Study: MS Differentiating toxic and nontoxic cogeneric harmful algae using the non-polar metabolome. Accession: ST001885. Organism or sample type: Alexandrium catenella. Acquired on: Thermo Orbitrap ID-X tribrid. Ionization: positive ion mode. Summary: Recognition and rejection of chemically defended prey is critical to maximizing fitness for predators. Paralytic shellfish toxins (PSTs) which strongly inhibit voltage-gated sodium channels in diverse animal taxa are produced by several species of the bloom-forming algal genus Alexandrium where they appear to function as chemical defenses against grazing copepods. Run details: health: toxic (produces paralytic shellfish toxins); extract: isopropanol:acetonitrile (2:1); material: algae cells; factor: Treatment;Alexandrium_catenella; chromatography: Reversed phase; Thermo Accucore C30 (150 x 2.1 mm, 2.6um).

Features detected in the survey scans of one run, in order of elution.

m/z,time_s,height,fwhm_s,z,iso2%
285.242,340,4.3e5,4,-,-
824.661,340,4.1e5,4,1,-
1048.000,340,9.2e5,4,1,27
1018.713,340,7.9e5,13,-,-
657.468,340,7.6e5,5,1,-
605.454,340,4.4e5,4,1,-
549.488,341,2.3e6,4,1,-
1151.016,341,9.7e5,4,1,36
962.011,341,9.1e5,5,1,26
339.289,341,5.4e5,4,1,-
902.687,341,3.9e5,4,1,28
612.556,341,6.4e5,5,1,-
1070.823,341,4.3e5,4,1,-
710.572,342,3.0e6,5,1,10
1064.707,342,2.8e6,4,1,21
1042.792,342,1.6e6,4,1,21
507.525,342,1.4e6,4,1,8
526.567,342,1.4e6,7,1,-
1134.854,342,1.1e6,4,1,32
715.527,342,7.1e5,3,1,-
1114.849,342,5.7e5,4,1,40
994.713,342,4.8e5,7,1,-
554.598,342,4.3e5,7,1,-
525.547,342,3.9e5,7,1,-
594.630,342,7.7e5,3,1,12
921.538,342,7.1e5,4,1,-
608.645,342,5.1e5,4,1,-
1139.809,342,5.1e5,4,1,30
892.667,342,4.0e5,9,1,-
1058.802,343,8.0e5,4,1,23
988.724,343,7.1e5,4,1,22
665.533,343,4.2e5,3,1,-
1072.817,343,4.4e5,4,1,31
849.517,344,3.2e6,5,1,18
660.556,344,1.5e6,5,1,10
1420.049,344,1.1e6,4,1,54
936.622,344,9.4e5,3,1,18
950.637,344,5.1e5,4,1,-
1016.755,344,4.6e5,5,1,-
788.625,345,1.4e6,5,1,14
1528.021,345,4.7e5,3,1,76
910.523,345,5.8e5,6,1,-
982.771,345,4.2e5,8,1,-
912.693,345,4.1e5,6,-,-
925.733,346,4.0e6,7,1,8
1846.063,346,5.0e5,4,1,-
1979.209,346,4.4e5,4,1,-
1878.089,346,4.0e6,4,1,-
1900.071,346,9.0e5,4,1,-
1965.194,346,7.8e5,4,1,-
766.577,347,2.4e6,7,1,21
1042.674,347,1.8e6,4,1,16
686.572,347,1.8e6,4,1,11
1019.717,347,5.8e5,12,-,-
814.641,347,1.9e6,4,1,13
1054.684,347,5.4e5,6,1,19
795.612,347,3.8e5,7,1,-
1038.739,348,4.3e6,4,1,29
1029.518,348,4.6e5,7,-,-
925.529,348,4.4e5,4,1,-
794.609,348,4.2e5,8,-,-
1046.744,348,4.0e5,7,1,47
1108.817,348,3.9e6,4,1,31
1122.833,348,3.0e6,4,1,39
1066.770,348,2.5e6,4,1,27
1043.695,348,7.5e5,4,1,30
924.525,348,4.6e5,6,-,-
771.532,348,4.1e5,8,-,-
900.672,349,4.4e5,8,-,-
920.698,349,4.4e5,12,-,-
978.776,350,4.8e5,4,1,27
928.703,350,3.9e5,4,1,-
758.222,351,4.6e6,5,1,40
826.598,351,6.5e5,5,1,17
763.759,351,4.5e5,6,1,-
984.606,352,1.2e6,4,1,23
615.496,352,7.7e5,4,1,11
1084.838,352,4.9e5,5,1,28
610.541,353,1.6e6,5,1,9
507.525,353,4.7e5,5,1,-
974.539,353,6.6e5,4,1,20
636.556,356,6.2e5,5,1,10
1056.807,357,4.2e5,6,1,35
916.724,359,4.5e5,4,1,17
958.771,360,8.9e5,4,1,22
972.786,360,5.5e5,5,1,26
888.693,360,3.9e5,5,1,14
920.697,360,3.8e5,3,-,-
917.579,361,5.1e5,4,1,23
973.566,362,6.7e5,5,1,19
891.527,362,4.3e5,4,1,20
1070.823,362,4.2e5,5,1,34
1084.839,363,3.5e6,4,1,27
951.584,363,6.8e5,5,1,19
1110.854,363,5.6e5,4,1,34
966.739,365,3.4e6,6,1,23
943.663,365,1.8e6,6,1,21
982.771,365,4.9e5,6,1,25
938.708,365,3.8e6,6,1,22
965.719,366,5.4e5,6,1,-
892.666,366,9.1e5,18,-,-
814.599,368,4.0e5,4,1,12
568.566,369,6.4e5,6,1,-
893.670,369,5.9e5,17,-,-
897.622,369,5.6e5,13,1,-
923.637,370,1.2e6,12,1,20
918.682,371,2.4e6,12,1,12
946.713,371,1.7e6,10,1,19
852.614,371,7.3e5,4,1,19
1268.949,371,4.9e5,5,1,40
666.687,371,2.8e6,5,1,12
891.527,371,6.4e5,5,1,20
766.577,371,4.4e5,6,1,21
988.760,371,4.1e5,8,1,-
966.572,372,3.5e6,4,-,-
652.672,372,2.8e6,4,1,9
989.561,372,1.9e6,5,1,31
1404.913,372,1.8e6,5,1,46
907.522,372,1.6e6,3,1,20
610.625,372,1.2e6,5,1,8
1934.150,372,8.9e5,3,1,91
636.556,372,6.5e5,4,1,-
905.706,372,4.0e5,4,-,-
903.691,372,7.5e5,17,-,-
980.755,372,7.0e5,6,1,-
930.718,372,6.4e5,14,1,23
1046.744,372,6.2e5,11,1,41
876.671,372,5.9e5,9,1,-
1432.832,372,5.5e5,4,1,48
1036.818,372,4.0e5,4,1,-
952.724,373,7.3e5,6,1,31
957.679,373,5.4e5,6,1,22
1415.806,373,4.6e5,4,1,36
922.714,373,4.5e5,4,1,-
1891.300,373,4.3e5,3,1,88
920.698,374,1.1e6,8,-,-
1048.818,374,4.1e5,6,1,-
978.739,375,6.0e5,5,1,-
983.695,375,4.7e5,5,1,-
1066.722,376,3.1e6,4,1,23
837.517,376,8.0e5,5,1,17
1006.770,376,7.2e5,4,1,-
793.578,376,4.9e5,5,2,-
906.680,377,4.2e5,5,1,-
554.551,377,6.6e5,4,1,12
1060.817,377,4.2e5,4,1,-
925.488,378,5.0e5,5,1,37
928.703,378,5.6e5,7,1,-
948.729,378,5.0e5,9,1,27
815.591,378,3.9e5,4,2,-
943.499,379,1.7e6,5,1,41
959.494,379,1.3e6,4,1,39
901.675,379,4.5e5,7,-,-
686.572,379,1.9e6,6,1,11
1110.854,379,1.1e6,4,1,27
984.786,379,5.9e5,4,1,20
970.749,379,5.2e5,7,1,29
972.729,379,4.6e5,7,1,-
1010.800,379,4.2e5,3,-,-
908.755,380,3.7e6,4,1,18
922.771,380,2.2e6,4,1,23
838.677,380,1.8e6,4,1,15
866.708,380,1.8e6,4,1,16
843.632,380,8.6e5,4,1,17
691.527,380,5.1e5,5,1,-
1056.690,380,3.8e5,3,-,-
900.729,381,1.4e6,4,1,22
1571.052,381,9.8e5,4,1,64
1010.802,381,7.8e5,3,1,27
900.671,381,6.8e5,9,-,-
824.698,381,4.9e5,4,1,13
905.627,381,3.9e5,7,1,-
966.739,381,1.4e6,4,1,29
1096.839,381,4.4e5,7,1,26
1142.754,381,4.3e5,4,1,25
1008.786,382,2.4e6,5,1,-
938.708,382,1.8e6,4,1,11
1022.802,382,1.4e6,5,1,17
943.663,382,5.9e5,5,1,30
480.514,382,1.8e6,4,1,8
567.619,382,6.2e5,4,1,-
1034.802,383,3.1e6,4,1,25
964.724,383,2.1e6,5,1,-
1048.818,383,2.0e6,4,1,31
992.755,383,1.3e6,4,1,18
969.679,383,6.8e5,4,1,23
976.760,383,4.4e5,5,1,24
478.389,383,2.3e6,40,-,-
905.640,383,4.5e5,4,-,-
990.776,383,4.4e5,4,1,-
842.687,383,4.2e5,4,1,-
906.661,384,4.5e6,4,1,25
883.585,384,2.4e6,4,1,21
948.708,384,1.1e6,4,1,28
893.670,384,4.1e5,4,-,-
989.561,384,9.8e5,4,1,24
962.724,384,7.4e5,4,1,-
1054.684,385,3.5e6,4,1,28
1068.700,385,2.4e6,4,1,31
1070.823,385,1.8e6,4,1,27
970.580,385,9.4e5,4,1,-
911.745,385,4.6e5,4,1,28
907.522,385,4.5e5,4,1,23
966.572,386,1.4e6,4,-,-
1092.738,386,8.5e5,4,1,-
904.702,386,6.1e5,4,-,-
506.530,386,5.4e5,4,1,-
868.703,386,4.3e5,4,1,-
948.786,386,1.0e6,4,1,17
1162.886,386,8.4e5,5,1,26
852.693,386,7.2e5,5,1,13
880.723,386,6.2e5,4,1,20
1335.849,386,4.1e5,4,1,40
832.241,387,1.8e6,4,1,48
883.664,387,1.4e6,3,1,14
906.740,387,9.7e5,3,1,-
857.648,387,6.7e5,4,1,-
854.630,387,6.1e5,6,1,21
962.802,387,4.3e5,4,1,-
1160.003,387,1.2e6,3,1,37
878.708,387,1.1e6,5,1,-
859.252,387,5.1e5,3,1,32
591.496,388,2.1e6,4,1,8
1094.754,388,6.4e5,4,1,28
925.653,388,4.8e5,18,1,-
974.802,388,4.7e5,4,1,20
1186.018,388,3.0e6,3,1,38
586.541,388,1.2e6,4,1,-
1066.755,388,8.1e5,4,1,26
890.708,388,7.7e5,3,1,-
974.744,388,7.2e5,8,1,-
960.786,388,6.1e5,4,1,-
1181.063,388,6.0e5,3,1,-
888.672,388,4.6e5,5,1,-
577.519,389,2.7e6,4,1,7
1207.079,389,1.4e6,3,1,31
640.588,389,7.6e5,2,-,-
313.274,389,5.7e5,4,-,-
1104.063,389,5.0e5,3,1,-
596.645,389,4.4e6,4,1,10
610.661,389,2.8e6,4,1,9
922.714,389,1.8e6,14,1,-
685.499,389,6.8e5,4,1,-
876.671,389,6.6e5,6,-,-
1010.802,389,6.3e5,4,1,-
554.598,389,5.8e5,3,1,-
1024.817,389,4.4e5,4,1,-
940.723,390,1.2e6,5,1,12
1072.760,390,7.8e5,8,1,-
743.559,391,8.1e5,4,1,-
1238.049,391,2.9e6,3,1,36
643.527,391,2.8e6,4,1,10
902.687,391,1.4e6,7,-,-
535.556,391,1.0e6,3,1,-
603.535,391,1.0e6,4,1,-
907.643,391,5.9e5,3,-,-
872.698,391,5.8e5,7,-,-
1233.094,391,5.5e5,3,1,-
748.609,391,5.5e5,4,1,-
1773.402,391,4.7e5,4,1,102
816.614,391,4.1e5,3,1,-
764.619,392,4.3e6,3,1,12
934.770,392,1.2e6,4,1,32
948.786,392,1.2e6,3,1,-
903.563,392,8.9e5,3,1,-
1264.065,392,6.4e5,4,1,42
769.574,392,5.7e5,4,1,-
838.677,392,5.6e5,3,1,-
688.609,392,5.5e5,4,1,-
339.289,392,5.1e5,6,1,-
908.755,392,4.6e5,3,1,-
736.609,392,4.5e5,6,1,-
864.692,392,1.8e6,4,1,11
1304.882,392,7.4e5,4,1,-
952.672,392,5.3e5,11,-,-
892.724,392,5.2e5,4,1,-
791.790,392,4.6e5,5,1,-
622.661,392,4.3e5,6,-,-
895.621,393,2.7e6,4,1,25
918.698,393,2.1e6,3,1,-
962.744,393,8.4e5,4,1,27
936.728,393,7.6e5,4,1,26
1006.807,393,6.8e5,4,1,34
1032.822,393,6.8e5,4,1,31
1118.753,393,5.4e5,4,1,-
950.744,393,5.1e5,7,1,37
790.655,393,4.1e5,4,-,-
1046.838,393,4.0e5,3,1,-
879.600,394,8.0e5,4,1,-
1121.726,394,6.1e5,4,1,-
990.776,394,5.3e5,3,1,-
742.656,394,4.9e5,3,1,-
973.509,394,4.2e5,4,1,-
832.703,394,4.2e5,6,1,-
979.779,394,4.2e5,4,-,-
908.677,394,3.8e6,4,1,-
885.601,394,2.5e6,4,1,19
950.723,394,1.7e6,4,1,25
826.713,394,1.4e6,4,1,13
814.619,394,1.2e6,2,-,-
786.588,394,1.1e6,3,-,-
964.739,394,9.7e5,4,1,-
768.671,394,9.0e5,3,1,14
800.604,394,8.5e5,4,-,-
907.657,394,6.6e5,3,1,-
1377.042,394,4.9e5,3,1,-
766.577,394,4.6e5,3,1,57
978.776,394,4.2e5,6,-,-
975.742,394,3.9e5,7,-,-
932.695,395,2.9e6,4,1,20
892.645,395,1.2e6,3,1,-
762.624,395,9.8e5,6,1,19
1096.839,395,7.9e5,3,1,-
840.671,395,7.7e5,4,1,-
866.687,395,7.5e5,4,1,-
1099.857,395,4.8e5,2,-,-
1000.682,395,4.7e5,4,1,-
788.640,395,4.5e5,4,-,-
800.640,395,4.0e5,3,1,-
951.668,395,8.8e5,12,-,-
1112.870,395,8.6e5,4,1,31
1090.755,395,7.3e5,3,1,-
1016.740,395,4.5e5,3,1,-
927.669,395,4.0e5,6,-,-
832.645,396,1.6e6,3,1,11
809.569,396,1.2e6,3,1,19
977.684,396,1.2e6,8,1,25
874.692,396,6.8e5,3,1,-
826.084,396,5.3e5,4,-,-
1142.787,396,5.2e5,4,1,-
1042.807,396,4.5e5,4,1,-
986.802,397,1.3e6,3,1,21
916.724,397,1.2e6,4,1,-
948.728,397,8.2e5,4,-,-
1000.818,397,7.1e5,3,1,-
944.755,397,5.3e5,3,1,-
898.750,397,3.9e5,4,1,-
1204.932,397,1.2e6,3,1,31
748.567,397,6.3e5,4,1,-
814.656,397,5.9e5,4,1,-
810.682,397,4.8e5,5,1,-
1119.805,397,4.2e5,3,-,-
458.420,397,4.0e5,9,-,-
928.760,398,3.0e6,3,1,-
807.593,398,1.7e6,4,2,-
886.713,398,1.5e6,4,1,41
492.405,398,1.4e6,12,-,-
479.392,398,9.5e5,9,1,-
903.564,398,5.8e5,5,-,-
1199.740,398,4.7e5,3,-,-
971.695,398,2.2e6,3,1,20
798.640,399,4.6e6,5,1,14
997.710,399,1.4e6,3,1,-
1369.821,399,1.0e6,3,1,26
1242.860,399,8.9e5,4,1,47
1386.848,399,8.5e5,3,1,32
1019.766,399,8.2e5,3,1,-
822.682,399,6.3e5,4,1,-
803.595,399,4.7e5,4,-,-
1020.786,399,2.7e6,3,1,19
688.609,399,5.1e5,5,-,-
914.687,399,4.7e5,3,1,-
1599.084,400,4.1e6,3,1,48
946.713,400,2.9e6,16,1,-
920.698,400,1.7e6,5,1,-
1000.760,400,1.6e6,8,-,-
930.719,400,1.6e6,12,-,-
1148.870,400,1.3e6,3,1,34
862.713,400,1.1e6,4,1,-
906.719,400,7.9e5,13,1,-
1188.850,400,7.5e5,4,1,-
862.656,400,5.1e5,3,1,-
1048.818,400,5.0e5,6,1,-
918.682,400,5.0e5,7,-,-
1582.138,400,4.9e5,4,1,51
1092.771,400,3.9e5,3,1,-
967.616,400,3.8e5,3,1,-
1002.766,400,3.8e5,11,-,-
787.592,400,3.8e5,7,-,-
1099.709,400,1.8e6,4,1,17
924.729,400,1.4e6,5,1,-
904.703,400,1.1e6,5,1,-
932.791,400,7.7e5,4,1,-
1121.691,400,5.5e5,3,1,-
1355.934,400,5.2e5,2,2,-
956.734,401,3.1e6,8,1,18
858.661,401,2.3e6,3,1,22
835.585,401,1.1e6,4,1,-
914.723,401,9.8e5,2,-,-
984.765,401,5.3e5,5,1,-
933.737,401,4.3e5,5,-,-
857.641,401,4.3e5,2,-,-
872.604,401,3.9e5,6,-,-
372.319,401,3.8e5,7,-,-
911.616,402,4.2e6,3,1,23
990.755,402,4.0e6,3,1,-
906.260,402,3.6e6,3,1,46
872.698,402,2.7e6,7,1,-
900.708,402,2.3e6,3,1,13
1120.769,402,1.5e6,3,1,16
